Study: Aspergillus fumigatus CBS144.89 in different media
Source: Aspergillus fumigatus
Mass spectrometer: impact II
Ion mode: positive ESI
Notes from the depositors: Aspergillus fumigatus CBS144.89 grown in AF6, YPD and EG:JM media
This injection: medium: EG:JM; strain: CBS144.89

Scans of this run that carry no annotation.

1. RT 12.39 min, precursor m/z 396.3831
{"mz_array": [158.149,256.261,396.384,159.152,257.264,156.133,123.111,228.228,239.234],
 "intensity_array": [1.000,0.329,0.295,0.098,0.054,0.050,0.014,0.012,0.010]}

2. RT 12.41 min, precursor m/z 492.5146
{"mz_array": [492.515,254.281,268.298,255.285,269.301,256.261,242.281,239.234,242.245,478.499],
 "intensity_array": [1.000,0.791,0.388,0.151,0.087,0.080,0.067,0.051,0.033,0.031]}

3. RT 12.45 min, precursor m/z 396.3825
{"mz_array": [158.149,256.261,396.383,159.152,257.264,156.133,311.293,393.209,228.229,123.111],
 "intensity_array": [1.000,0.393,0.307,0.093,0.065,0.065,0.020,0.018,0.015,0.014]}

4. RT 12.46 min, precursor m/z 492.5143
{"mz_array": [492.515,254.281,268.298,255.285,256.261,269.301,239.234,242.281,478.499,242.245],
 "intensity_array": [1.000,0.754,0.352,0.141,0.082,0.070,0.049,0.044,0.035,0.033]}

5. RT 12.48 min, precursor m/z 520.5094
{"mz_array": [268.298,282.277,517.372,269.301,520.510,283.280,284.292,504.515,280.262,282.313],
 "intensity_array": [1.000,0.894,0.193,0.187,0.186,0.181,0.177,0.152,0.144,0.125]}

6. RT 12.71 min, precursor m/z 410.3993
{"mz_array": [172.165,156.133,410.399,174.144,173.167,256.261,366.373,195.119,128.138,394.368],
 "intensity_array": [1.000,0.216,0.175,0.153,0.115,0.087,0.051,0.031,0.029,0.029]}

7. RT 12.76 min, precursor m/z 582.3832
{"mz_array": [579.353,124.081,474.315,122.091,580.356,311.292,298.309,530.377,347.176,371.228],
 "intensity_array": [1.000,0.853,0.653,0.571,0.434,0.316,0.314,0.261,0.247,0.247]}

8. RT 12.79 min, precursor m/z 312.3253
{"mz_array": [312.325,247.202,270.276,255.230,149.090,135.111,147.111,169.117,133.095,275.198],
 "intensity_array": [1.000,0.266,0.131,0.104,0.103,0.096,0.092,0.086,0.084,0.083]}

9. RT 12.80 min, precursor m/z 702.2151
{"mz_array": [355.069,341.017,356.069,223.060,281.049,357.067,429.089,266.997,371.100,359.028],
 "intensity_array": [1.000,0.373,0.353,0.337,0.322,0.216,0.189,0.164,0.139,0.130]}

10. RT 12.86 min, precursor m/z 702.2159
{"mz_array": [355.069,341.017,356.070,281.049,357.067,223.060,177.108,371.101,429.089,133.080],
 "intensity_array": [1.000,0.353,0.343,0.271,0.252,0.245,0.215,0.195,0.172,0.160]}

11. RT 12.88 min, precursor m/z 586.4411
{"mz_array": [474.314,530.378,133.081,177.108,475.317,531.380,371.227,298.307,311.293,583.492],
 "intensity_array": [1.000,0.537,0.468,0.452,0.319,0.245,0.228,0.209,0.206,0.185]}

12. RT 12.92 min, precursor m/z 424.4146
{"mz_array": [186.181,256.261,187.184,424.415,341.265,170.006,184.165,184.021,177.108,239.145],
 "intensity_array": [1.000,0.140,0.135,0.126,0.072,0.038,0.027,0.025,0.023,0.022]}

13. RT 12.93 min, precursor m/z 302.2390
{"mz_array": [212.233,298.309,299.311,299.181,213.237,255.154,300.288,282.276,299.143,264.026],
 "intensity_array": [1.000,0.321,0.274,0.186,0.119,0.106,0.091,0.082,0.075,0.073]}

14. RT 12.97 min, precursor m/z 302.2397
{"mz_array": [212.233,298.309,299.311,299.181,213.237,300.288,298.346,299.146,282.276,254.245],
 "intensity_array": [1.000,0.462,0.270,0.205,0.177,0.154,0.106,0.099,0.085,0.081]}

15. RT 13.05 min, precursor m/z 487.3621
{"mz_array": [487.362,483.524,485.382,485.345,254.281,485.311,210.106,484.525,133.081,483.368],
 "intensity_array": [1.000,0.114,0.063,0.046,0.043,0.027,0.026,0.022,0.015,0.014]}

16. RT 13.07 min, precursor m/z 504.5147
{"mz_array": [268.297,269.301,266.282,256.261,239.234,504.515,267.286,408.420,394.404,422.436],
 "intensity_array": [1.000,0.181,0.173,0.084,0.072,0.050,0.035,0.016,0.015,0.015]}

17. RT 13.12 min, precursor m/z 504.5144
{"mz_array": [268.297,266.282,269.301,504.515,256.261,239.234,267.285,264.266,408.420,422.436],
 "intensity_array": [1.000,0.370,0.181,0.104,0.103,0.085,0.073,0.029,0.020,0.020]}

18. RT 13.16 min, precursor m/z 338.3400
{"mz_array": [220.127,135.111,279.228,336.247,167.138,145.095,153.122,296.327,163.143,284.292],
 "intensity_array": [1.000,0.912,0.817,0.650,0.647,0.634,0.628,0.584,0.572,0.536]}

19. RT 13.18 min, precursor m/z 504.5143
{"mz_array": [268.297,266.282,269.301,504.515,256.261,239.234,267.285,264.266,408.420,394.404],
 "intensity_array": [1.000,0.423,0.179,0.121,0.111,0.091,0.084,0.036,0.021,0.021]}

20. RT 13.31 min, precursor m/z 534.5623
{"mz_array": [534.562,296.329,531.388,532.392,297.332,268.298,363.789,408.787,239.233,256.261],
 "intensity_array": [1.000,0.587,0.451,0.162,0.124,0.072,0.055,0.045,0.041,0.040]}

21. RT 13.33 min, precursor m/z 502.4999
{"mz_array": [268.297,266.282,269.301,256.261,239.234,264.266,267.285,408.420,394.404,422.436],
 "intensity_array": [1.000,0.326,0.101,0.097,0.084,0.062,0.061,0.021,0.019,0.019]}

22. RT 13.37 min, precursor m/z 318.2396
{"mz_array": [255.229,315.177,318.240,155.990,219.171,283.142,170.007,212.053,198.037,157.986],
 "intensity_array": [1.000,0.881,0.691,0.460,0.353,0.284,0.272,0.267,0.246,0.241]}

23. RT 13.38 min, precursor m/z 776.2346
{"mz_array": [355.069,281.049,341.017,356.070,223.060,371.101,429.089,357.068,266.997,299.061],
 "intensity_array": [1.000,0.356,0.339,0.328,0.229,0.186,0.182,0.160,0.136,0.107]}

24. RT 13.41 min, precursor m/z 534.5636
{"mz_array": [534.562,296.329,531.388,532.393,297.332,268.298,239.234,408.787,363.789,256.261],
 "intensity_array": [1.000,0.599,0.477,0.161,0.132,0.072,0.049,0.045,0.043,0.040]}

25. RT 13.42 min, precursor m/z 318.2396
{"mz_array": [315.176,318.238,255.230,199.046,212.053,155.990,198.012,168.005,185.029,171.015],
 "intensity_array": [1.000,0.824,0.565,0.467,0.412,0.384,0.311,0.284,0.276,0.272]}

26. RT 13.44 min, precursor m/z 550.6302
{"mz_array": [506.531,550.630,507.534,268.297,269.301,508.537,547.378,239.234,256.261,133.080],
 "intensity_array": [1.000,0.631,0.363,0.362,0.076,0.073,0.031,0.025,0.024,0.013]}

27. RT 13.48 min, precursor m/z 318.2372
{"mz_array": [318.239,255.228,315.176,213.062,255.110,155.991,199.047,297.157,185.030,198.039],
 "intensity_array": [1.000,0.865,0.718,0.616,0.433,0.425,0.392,0.389,0.376,0.370]}

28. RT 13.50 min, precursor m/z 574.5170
{"mz_array": [528.513,283.261,291.230,574.517,177.107,133.080,247.202,529.517,571.491,284.265],
 "intensity_array": [1.000,0.391,0.375,0.365,0.341,0.323,0.264,0.254,0.193,0.149]}

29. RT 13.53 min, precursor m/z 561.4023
{"mz_array": [561.399,559.384,558.485,557.441,559.491,282.277,441.804,559.348,558.446,559.422],
 "intensity_array": [1.000,0.153,0.080,0.067,0.046,0.045,0.043,0.040,0.037,0.024]}

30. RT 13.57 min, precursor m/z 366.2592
{"mz_array": [324.324,320.255,318.238,325.328,321.259,280.149,244.154,256.260,194.111,364.245],
 "intensity_array": [1.000,0.998,0.345,0.256,0.212,0.201,0.188,0.184,0.180,0.163]}

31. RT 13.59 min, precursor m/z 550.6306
{"mz_array": [550.630,506.530,507.535,268.298,547.381,266.282,504.516,548.383,533.489,239.233],
 "intensity_array": [1.000,0.316,0.101,0.088,0.058,0.044,0.035,0.025,0.020,0.019]}

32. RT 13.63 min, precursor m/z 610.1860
{"mz_array": [355.068,318.239,221.081,281.049,606.428,356.069,266.996,357.067,133.081,177.108],
 "intensity_array": [1.000,0.822,0.428,0.356,0.301,0.295,0.241,0.173,0.151,0.148]}

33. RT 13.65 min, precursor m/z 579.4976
{"mz_array": [579.498,575.415,576.417,577.374,577.418,177.107,133.080,371.226,195.118,185.149],
 "intensity_array": [1.000,0.495,0.408,0.109,0.099,0.065,0.049,0.031,0.030,0.025]}

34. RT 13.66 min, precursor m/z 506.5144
{"mz_array": [268.297,266.282,269.301,504.515,256.261,239.234,267.285,422.436,394.404,408.420],
 "intensity_array": [1.000,0.397,0.199,0.116,0.104,0.092,0.082,0.021,0.020,0.020]}

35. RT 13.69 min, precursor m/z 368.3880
{"mz_array": [368.388,256.261,324.325,320.254,283.260,257.264,325.329,321.258,200.196,258.268],
 "intensity_array": [1.000,0.332,0.097,0.070,0.053,0.046,0.024,0.019,0.013,0.010]}

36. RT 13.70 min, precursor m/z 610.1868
{"mz_array": [355.069,318.239,221.081,356.070,281.049,266.997,606.429,357.067,400.984,415.038],
 "intensity_array": [1.000,0.449,0.328,0.323,0.248,0.242,0.203,0.195,0.141,0.109]}

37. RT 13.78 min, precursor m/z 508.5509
{"mz_array": [268.298,506.531,508.545,269.301,266.282,256.261,239.234,267.285,505.519,504.515],
 "intensity_array": [1.000,0.981,0.263,0.207,0.131,0.096,0.072,0.061,0.034,0.029]}

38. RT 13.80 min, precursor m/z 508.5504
{"mz_array": [268.298,506.531,508.545,269.301,266.282,256.261,239.234,267.286,505.519,504.515],
 "intensity_array": [1.000,0.999,0.298,0.200,0.146,0.094,0.073,0.063,0.039,0.029]}

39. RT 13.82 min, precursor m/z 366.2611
{"mz_array": [320.255,324.325,256.261,318.238,364.245,321.258,325.327,280.151,366.260,257.265],
 "intensity_array": [1.000,0.998,0.494,0.301,0.237,0.208,0.164,0.147,0.125,0.124]}

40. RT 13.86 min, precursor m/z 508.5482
{"mz_array": [506.531,268.298,508.545,269.301,266.282,256.261,239.234,267.285,505.519,504.515],
 "intensity_array": [1.000,0.996,0.437,0.207,0.157,0.102,0.072,0.063,0.042,0.035]}

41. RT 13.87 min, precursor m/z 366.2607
{"mz_array": [320.255,324.324,318.238,256.260,321.258,364.245,194.111,280.149,325.328,176.138],
 "intensity_array": [1.000,0.778,0.391,0.261,0.220,0.197,0.181,0.177,0.164,0.157]}

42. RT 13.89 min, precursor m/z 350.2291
{"mz_array": [248.123,350.229,236.122,347.330,206.112,222.105,347.166,290.171,348.211,262.137],
 "intensity_array": [1.000,0.994,0.786,0.647,0.528,0.419,0.397,0.351,0.323,0.289]}

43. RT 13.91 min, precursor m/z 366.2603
{"mz_array": [320.254,324.325,318.238,256.261,364.246,321.258,244.154,325.328,176.138,194.111],
 "intensity_array": [1.000,0.748,0.330,0.232,0.200,0.172,0.163,0.133,0.127,0.122]}

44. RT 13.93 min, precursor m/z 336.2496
{"mz_array": [220.127,334.235,336.251,240.265,206.111,241.271,333.317,194.111,292.223,221.130],
 "intensity_array": [1.000,0.574,0.447,0.383,0.285,0.177,0.162,0.155,0.147,0.138]}

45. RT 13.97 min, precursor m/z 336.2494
{"mz_array": [220.127,336.249,240.265,334.234,206.111,232.089,215.032,292.222,212.139,241.268],
 "intensity_array": [1.000,0.356,0.330,0.318,0.195,0.135,0.134,0.121,0.120,0.109]}

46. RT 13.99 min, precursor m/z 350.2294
{"mz_array": [236.122,248.123,350.228,194.111,307.309,222.106,234.106,251.032,347.331,276.154],
 "intensity_array": [1.000,0.848,0.725,0.580,0.409,0.392,0.362,0.338,0.325,0.324]}

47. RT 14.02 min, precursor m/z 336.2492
{"mz_array": [220.127,206.112,240.266,336.250,334.233,280.262,241.269,221.130,232.089,215.030],
 "intensity_array": [1.000,0.427,0.378,0.326,0.244,0.226,0.199,0.169,0.158,0.143]}

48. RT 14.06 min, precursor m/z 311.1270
{"mz_array": [215.032,205.035,217.029,207.034,309.137,268.261,216.035,255.229,311.128,268.298],
 "intensity_array": [1.000,0.568,0.549,0.312,0.189,0.157,0.128,0.127,0.104,0.103]}

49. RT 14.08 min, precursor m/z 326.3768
{"mz_array": [326.377,186.217,324.206,187.220,184.202,280.143,282.277,215.887,279.092,121.096],
 "intensity_array": [1.000,0.238,0.051,0.030,0.021,0.020,0.019,0.018,0.015,0.014]}

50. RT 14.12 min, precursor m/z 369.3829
{"mz_array": [324.325,283.261,325.328,320.255,284.264,369.385,326.332,194.110,321.258,280.150],
 "intensity_array": [1.000,0.309,0.215,0.098,0.047,0.042,0.031,0.031,0.025,0.018]}

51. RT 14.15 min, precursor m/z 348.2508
{"mz_array": [137.102,217.858,235.869,216.863,215.862,248.123,194.110,236.122,218.858,219.856],
 "intensity_array": [1.000,0.937,0.356,0.339,0.246,0.190,0.185,0.174,0.161,0.130]}

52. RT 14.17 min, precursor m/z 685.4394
{"mz_array": [685.438,552.334,608.398,318.239,553.338,496.271,233.173,355.069,605.426,551.329],
 "intensity_array": [1.000,0.144,0.129,0.092,0.068,0.067,0.062,0.061,0.055,0.055]}

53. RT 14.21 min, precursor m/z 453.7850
{"mz_array": [328.798,450.467,330.793,361.168,268.061,435.333,318.791,355.764,244.044,239.146],
 "intensity_array": [1.000,0.944,0.653,0.486,0.464,0.463,0.462,0.435,0.421,0.417]}

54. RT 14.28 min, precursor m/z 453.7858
{"mz_array": [268.060,328.796,254.044,318.793,198.029,357.816,184.014,274.801,239.146,339.808],
 "intensity_array": [1.000,0.960,0.893,0.713,0.669,0.612,0.596,0.593,0.590,0.574]}

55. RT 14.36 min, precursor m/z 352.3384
{"mz_array": [172.857,190.869,221.852,299.785,349.179,254.863,200.865,133.924,185.889,246.858],
 "intensity_array": [1.000,0.888,0.850,0.792,0.692,0.627,0.562,0.525,0.505,0.478]}

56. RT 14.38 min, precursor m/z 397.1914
{"mz_array": [169.997,158.148,311.294,155.982,295.274,296.759,173.006,141.955,142.003,141.964],
 "intensity_array": [1.000,0.897,0.734,0.611,0.546,0.509,0.469,0.454,0.446,0.431]}

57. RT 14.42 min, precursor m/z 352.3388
{"mz_array": [185.889,258.859,230.864,199.866,172.859,232.765,168.862,239.863,202.868,221.865],
 "intensity_array": [1.000,0.786,0.773,0.754,0.752,0.658,0.632,0.593,0.467,0.457]}

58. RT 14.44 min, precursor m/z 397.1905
{"mz_array": [141.953,169.998,140.982,127.986,141.967,279.214,159.964,290.793,296.294,311.296],
 "intensity_array": [1.000,0.660,0.451,0.305,0.278,0.275,0.268,0.250,0.248,0.247]}

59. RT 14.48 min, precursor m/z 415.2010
{"mz_array": [226.050,225.041,212.045,169.014,198.029,183.030,169.999,140.981,252.075,141.965],
 "intensity_array": [1.000,0.685,0.583,0.557,0.499,0.476,0.453,0.445,0.430,0.410]}

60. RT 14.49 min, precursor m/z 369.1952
{"mz_array": [244.789,268.260,262.800,192.958,272.795,242.793,141.965,144.952,200.864,202.954],
 "intensity_array": [1.000,0.381,0.338,0.281,0.273,0.262,0.255,0.237,0.237,0.235]}

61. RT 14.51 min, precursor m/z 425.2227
{"mz_array": [137.101,169.997,184.014,224.032,182.072,188.008,224.119,172.857,159.977,226.059],
 "intensity_array": [1.000,0.828,0.766,0.700,0.413,0.398,0.355,0.313,0.287,0.287]}

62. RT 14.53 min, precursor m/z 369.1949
{"mz_array": [244.789,272.797,280.811,268.260,214.801,255.829,172.858,200.865,283.867,273.837],
 "intensity_array": [1.000,0.570,0.514,0.507,0.469,0.419,0.407,0.375,0.369,0.333]}

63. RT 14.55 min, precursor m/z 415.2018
{"mz_array": [184.014,226.061,159.965,212.046,217.855,242.042,225.040,254.864,149.018,197.797],
 "intensity_array": [1.000,0.768,0.679,0.679,0.656,0.531,0.527,0.522,0.473,0.455]}

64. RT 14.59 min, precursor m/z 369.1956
{"mz_array": [268.264,272.795,244.788,262.801,280.811,169.999,238.853,253.994,306.759,144.953],
 "intensity_array": [1.000,0.860,0.667,0.651,0.640,0.553,0.480,0.469,0.455,0.447]}

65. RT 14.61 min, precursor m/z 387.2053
{"mz_array": [149.017,195.817,280.811,303.827,129.047,132.086,250.846,270.801,160.981,172.857],
 "intensity_array": [1.000,0.460,0.413,0.375,0.371,0.343,0.343,0.333,0.327,0.327]}

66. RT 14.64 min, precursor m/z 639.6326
{"mz_array": [311.312,329.322,119.028,295.281,171.151,133.044,330.327,157.136,135.024,127.089],
 "intensity_array": [1.000,0.558,0.430,0.362,0.343,0.316,0.311,0.273,0.256,0.214]}

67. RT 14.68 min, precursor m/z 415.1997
{"mz_array": [226.052,159.964,184.015,268.107,238.061,170.003,142.003,185.015,202.868,158.944],
 "intensity_array": [1.000,0.887,0.770,0.750,0.726,0.579,0.569,0.549,0.549,0.520]}

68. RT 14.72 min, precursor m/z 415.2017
{"mz_array": [149.018,169.997,238.060,159.964,241.079,155.981,184.015,171.002,185.017,327.163],
 "intensity_array": [1.000,0.997,0.566,0.513,0.513,0.495,0.469,0.434,0.427,0.419]}

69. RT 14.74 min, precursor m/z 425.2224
{"mz_array": [310.157,338.188,387.162,405.172,387.206,369.195,405.217,346.134,339.191,342.184],
 "intensity_array": [1.000,0.608,0.472,0.408,0.366,0.337,0.277,0.237,0.220,0.143]}

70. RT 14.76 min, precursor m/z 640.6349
{"mz_array": [640.634,329.321,507.317,311.312,605.430,330.325,606.429,371.315,607.429,509.311],
 "intensity_array": [1.000,0.235,0.158,0.125,0.111,0.082,0.060,0.060,0.054,0.052]}

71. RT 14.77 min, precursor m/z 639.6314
{"mz_array": [639.631,311.310,312.314,605.430,329.322,606.428,339.193,507.321,601.082,371.314],
 "intensity_array": [1.000,0.107,0.088,0.070,0.051,0.047,0.032,0.028,0.019,0.018]}

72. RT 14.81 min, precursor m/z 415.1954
{"mz_array": [240.078,169.999,131.966,227.063,182.069,172.972,229.859,149.017,372.174,183.005],
 "intensity_array": [1.000,0.880,0.793,0.753,0.733,0.727,0.707,0.700,0.653,0.640]}

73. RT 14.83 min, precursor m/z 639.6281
{"mz_array": [329.322,311.311,330.324,133.045,312.315,157.135,119.029,127.087,141.104,309.294],
 "intensity_array": [1.000,0.909,0.402,0.328,0.323,0.294,0.292,0.288,0.204,0.199]}

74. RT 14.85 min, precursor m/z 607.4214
{"mz_array": [310.158,584.414,355.071,566.399,602.423,311.156,512.081,384.797,603.422,498.719],
 "intensity_array": [1.000,0.554,0.441,0.380,0.273,0.265,0.265,0.260,0.255,0.222]}

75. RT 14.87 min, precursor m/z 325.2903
{"mz_array": [162.828,242.797,172.858,185.889,218.842,225.838,244.794,190.868,279.089,198.852],
 "intensity_array": [1.000,0.829,0.803,0.572,0.438,0.388,0.388,0.373,0.353,0.295]}

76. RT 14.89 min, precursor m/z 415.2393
{"mz_array": [310.158,149.018,212.044,282.125,159.965,169.997,255.095,337.791,213.048,268.110],
 "intensity_array": [1.000,0.452,0.414,0.414,0.384,0.353,0.339,0.286,0.271,0.271]}

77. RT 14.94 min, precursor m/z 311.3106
{"mz_array": [185.890,184.857,164.868,180.841,162.829,180.864,168.864,205.832,203.899,190.836],
 "intensity_array": [1.000,0.889,0.728,0.709,0.670,0.586,0.502,0.475,0.448,0.391]}

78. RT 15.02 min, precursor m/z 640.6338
{"mz_array": [311.311,329.323,312.314,133.044,149.040,330.324,119.029,135.023,127.088,313.292],
 "intensity_array": [1.000,0.672,0.397,0.340,0.312,0.300,0.279,0.268,0.260,0.224]}

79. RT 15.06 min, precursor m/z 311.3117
{"mz_array": [185.888,256.262,254.867,224.829,279.230,221.852,223.847,221.185,200.862,265.857],
 "intensity_array": [1.000,0.858,0.826,0.542,0.466,0.425,0.406,0.349,0.346,0.343]}

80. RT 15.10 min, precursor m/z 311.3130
{"mz_array": [256.260,162.829,190.868,224.830,164.867,237.876,268.906,185.897,207.871,212.866],
 "intensity_array": [1.000,0.690,0.578,0.490,0.435,0.431,0.360,0.347,0.335,0.335]}

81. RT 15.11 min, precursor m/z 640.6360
{"mz_array": [640.634,311.310,329.322,605.429,507.320,508.321,312.314,606.430,371.314,149.038],
 "intensity_array": [1.000,0.268,0.193,0.118,0.104,0.070,0.061,0.061,0.054,0.050]}

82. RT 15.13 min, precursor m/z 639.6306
{"mz_array": [639.630,329.323,311.311,507.317,605.429,312.315,606.428,387.309,149.040,371.316],
 "intensity_array": [1.000,0.088,0.060,0.055,0.052,0.037,0.026,0.026,0.020,0.020]}

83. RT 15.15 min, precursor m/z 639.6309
{"mz_array": [329.322,311.311,133.045,149.039,119.029,309.146,213.200,508.323,310.157,313.291],
 "intensity_array": [1.000,0.768,0.460,0.419,0.233,0.206,0.205,0.175,0.142,0.139]}

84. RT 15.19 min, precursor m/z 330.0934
{"mz_array": [330.093,285.277,174.987,244.794,272.875,183.095,201.951,248.853,286.828,245.801],
 "intensity_array": [1.000,0.485,0.241,0.235,0.186,0.182,0.161,0.131,0.123,0.121]}

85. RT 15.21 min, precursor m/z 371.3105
{"mz_array": [240.077,227.124,212.045,215.973,184.014,226.062,254.093,198.030,228.128,310.157],
 "intensity_array": [1.000,0.933,0.918,0.912,0.666,0.666,0.466,0.442,0.442,0.433]}

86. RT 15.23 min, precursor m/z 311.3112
{"mz_array": [185.888,256.261,168.862,131.923,164.867,185.010,202.870,165.941,197.798,141.966],
 "intensity_array": [1.000,0.756,0.699,0.688,0.631,0.580,0.477,0.460,0.443,0.438]}

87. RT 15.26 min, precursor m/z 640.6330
{"mz_array": [640.633,329.321,311.311,605.431,606.428,371.318,330.324,387.312,507.318,312.314],
 "intensity_array": [1.000,0.176,0.174,0.075,0.069,0.059,0.058,0.057,0.047,0.038]}

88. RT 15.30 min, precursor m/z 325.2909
{"mz_array": [325.290,285.277,174.986,279.091,242.795,283.824,260.809,244.794,267.899,245.804],
 "intensity_array": [1.000,0.856,0.473,0.419,0.317,0.280,0.234,0.233,0.203,0.200]}

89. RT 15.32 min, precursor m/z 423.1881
{"mz_array": [310.157,338.189,339.194,239.147,405.174,387.162,336.172,240.077,346.135,357.203],
 "intensity_array": [1.000,0.992,0.860,0.695,0.606,0.532,0.444,0.399,0.340,0.332]}

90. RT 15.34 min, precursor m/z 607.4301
{"mz_array": [310.157,311.161,566.402,355.070,602.426,607.422,513.113,568.133,564.032,325.290],
 "intensity_array": [1.000,0.243,0.207,0.184,0.182,0.175,0.163,0.149,0.131,0.123]}

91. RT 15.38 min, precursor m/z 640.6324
{"mz_array": [640.635,329.322,311.310,605.428,507.320,606.429,133.044,312.315,607.431,330.324],
 "intensity_array": [1.000,0.175,0.149,0.090,0.085,0.074,0.065,0.043,0.036,0.036]}

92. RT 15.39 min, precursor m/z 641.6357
{"mz_array": [639.631,641.635,311.312,329.324,605.431,371.318,405.322,606.429,312.312,330.326],
 "intensity_array": [1.000,0.171,0.109,0.087,0.040,0.032,0.032,0.032,0.030,0.028]}

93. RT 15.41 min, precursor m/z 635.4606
{"mz_array": [329.322,311.311,133.044,171.152,149.041,310.157,457.098,311.162,354.181,330.320],
 "intensity_array": [1.000,0.653,0.424,0.346,0.200,0.189,0.160,0.153,0.151,0.148]}

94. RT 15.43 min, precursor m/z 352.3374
{"mz_array": [227.196,249.256,200.864,232.767,189.164,261.854,219.972,184.011,155.961,143.120],
 "intensity_array": [1.000,0.922,0.909,0.876,0.773,0.604,0.591,0.578,0.526,0.513]}

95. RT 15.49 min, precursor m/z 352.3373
{"mz_array": [127.088,227.197,173.984,232.768,162.953,113.072,336.198,246.906,155.103,224.067],
 "intensity_array": [1.000,0.908,0.740,0.665,0.538,0.468,0.457,0.451,0.439,0.434]}

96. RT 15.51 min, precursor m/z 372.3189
{"mz_array": [129.049,113.957,155.981,295.191,202.955,192.956,313.205,165.085,158.970,170.992],
 "intensity_array": [1.000,0.892,0.881,0.680,0.634,0.608,0.505,0.485,0.469,0.469]}

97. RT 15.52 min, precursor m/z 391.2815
{"mz_array": [149.018,309.149,311.164,329.177,150.024,347.186,319.172,131.925,327.159,152.915],
 "intensity_array": [1.000,0.174,0.156,0.131,0.098,0.084,0.083,0.070,0.068,0.065]}

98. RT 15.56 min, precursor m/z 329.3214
{"mz_array": [285.278,174.987,244.795,254.865,213.068,290.855,183.096,231.057,326.297,245.892],
 "intensity_array": [1.000,0.938,0.732,0.667,0.554,0.345,0.329,0.326,0.326,0.317]}

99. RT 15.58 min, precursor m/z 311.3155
{"mz_array": [256.259,164.866,279.230,190.836,168.864,128.866,203.900,144.861,187.839,181.952],
 "intensity_array": [1.000,0.502,0.352,0.344,0.326,0.318,0.296,0.281,0.273,0.270]}

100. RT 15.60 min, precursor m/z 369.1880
{"mz_array": [202.953,155.980,198.004,121.060,169.999,130.958,192.958,214.868,269.076,141.953],
 "intensity_array": [1.000,0.602,0.597,0.531,0.469,0.456,0.425,0.407,0.381,0.345]}

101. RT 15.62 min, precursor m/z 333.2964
{"mz_array": [330.091,231.059,254.865,272.876,295.193,227.197,213.069,331.093,215.925,150.121],
 "intensity_array": [1.000,0.246,0.183,0.183,0.119,0.108,0.101,0.093,0.081,0.081]}

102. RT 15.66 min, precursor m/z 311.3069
{"mz_array": [256.260,254.866,277.215,280.233,279.231,190.868,123.112,250.895,179.138,212.044],
 "intensity_array": [1.000,0.790,0.758,0.509,0.477,0.463,0.428,0.425,0.407,0.344]}

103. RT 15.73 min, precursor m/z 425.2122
{"mz_array": [169.997,295.193,131.923,310.156,224.117,254.096,184.014,226.061,168.933,196.088],
 "intensity_array": [1.000,0.541,0.521,0.355,0.344,0.338,0.301,0.271,0.256,0.244]}

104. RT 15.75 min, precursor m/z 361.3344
{"mz_array": [358.977,239.967,325.290,268.860,320.225,283.263,285.864,261.993,243.968,252.954],
 "intensity_array": [1.000,0.848,0.713,0.567,0.562,0.526,0.515,0.509,0.456,0.456]}

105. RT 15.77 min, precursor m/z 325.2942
{"mz_array": [285.277,325.290,183.097,242.797,279.093,283.825,174.988,249.257,283.277,244.793],
 "intensity_array": [1.000,0.710,0.364,0.211,0.203,0.184,0.159,0.157,0.150,0.148]}

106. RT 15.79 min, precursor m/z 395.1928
{"mz_array": [310.157,149.019,313.166,311.161,226.061,393.298,141.953,184.012,329.177,377.325],
 "intensity_array": [1.000,0.512,0.354,0.321,0.282,0.245,0.242,0.241,0.232,0.209]}

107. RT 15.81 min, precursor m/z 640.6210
{"mz_array": [311.310,329.321,605.429,371.315,405.323,133.045,507.318,508.318,606.432,312.314],
 "intensity_array": [1.000,0.828,0.619,0.309,0.306,0.291,0.289,0.245,0.222,0.188]}

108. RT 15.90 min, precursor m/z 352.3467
{"mz_array": [227.196,157.136,336.196,241.230,127.089,171.969,199.972,225.043,185.169,228.843],
 "intensity_array": [1.000,0.565,0.482,0.471,0.451,0.435,0.430,0.430,0.415,0.415]}

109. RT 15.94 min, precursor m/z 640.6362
{"mz_array": [640.634,329.322,311.311,507.319,605.429,371.315,387.310,508.322,133.044,405.321],
 "intensity_array": [1.000,0.181,0.167,0.074,0.072,0.068,0.060,0.045,0.030,0.029]}

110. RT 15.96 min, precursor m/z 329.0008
{"mz_array": [285.277,174.987,325.292,183.097,293.209,326.295,286.280,311.311,244.794,263.810],
 "intensity_array": [1.000,0.390,0.383,0.293,0.230,0.211,0.173,0.164,0.135,0.123]}

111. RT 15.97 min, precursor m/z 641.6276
{"mz_array": [639.631,641.633,329.322,311.310,605.429,330.324,312.315,371.315,133.044,507.319],
 "intensity_array": [1.000,0.173,0.100,0.081,0.051,0.050,0.047,0.045,0.032,0.030]}

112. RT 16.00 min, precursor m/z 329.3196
{"mz_array": [231.059,285.275,254.868,149.935,244.794,252.996,270.280,245.801,282.276,147.931],
 "intensity_array": [1.000,0.969,0.718,0.680,0.645,0.629,0.587,0.583,0.421,0.398]}

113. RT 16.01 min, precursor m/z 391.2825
{"mz_array": [149.018,309.148,311.168,329.177,227.195,150.023,295.192,307.134,129.047,323.831],
 "intensity_array": [1.000,0.165,0.150,0.128,0.115,0.098,0.098,0.093,0.091,0.070]}

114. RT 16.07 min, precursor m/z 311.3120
{"mz_array": [168.863,164.868,203.899,256.262,165.866,237.875,187.913,149.936,245.874,185.891],
 "intensity_array": [1.000,0.966,0.932,0.909,0.640,0.640,0.606,0.520,0.509,0.463]}

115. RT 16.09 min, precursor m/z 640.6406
{"mz_array": [640.634,329.321,311.312,605.431,507.320,606.429,133.044,330.323,608.427,405.323],
 "intensity_array": [1.000,0.180,0.170,0.079,0.078,0.068,0.063,0.059,0.034,0.034]}

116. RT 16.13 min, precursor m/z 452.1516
{"mz_array": [338.190,310.157,452.152,416.219,415.198,374.165,433.208,426.177,417.224,433.247],
 "intensity_array": [1.000,0.854,0.724,0.703,0.694,0.688,0.641,0.475,0.374,0.309]}

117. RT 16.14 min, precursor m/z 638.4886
{"mz_array": [311.312,329.322,507.317,310.158,605.424,338.190,387.312,606.436,330.324,312.315],
 "intensity_array": [1.000,0.647,0.413,0.305,0.231,0.200,0.188,0.186,0.157,0.142]}

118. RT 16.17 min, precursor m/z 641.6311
{"mz_array": [639.631,641.634,311.311,329.323,605.425,371.316,507.318,606.431,387.307,312.313],
 "intensity_array": [1.000,0.191,0.099,0.097,0.060,0.047,0.042,0.036,0.023,0.022]}
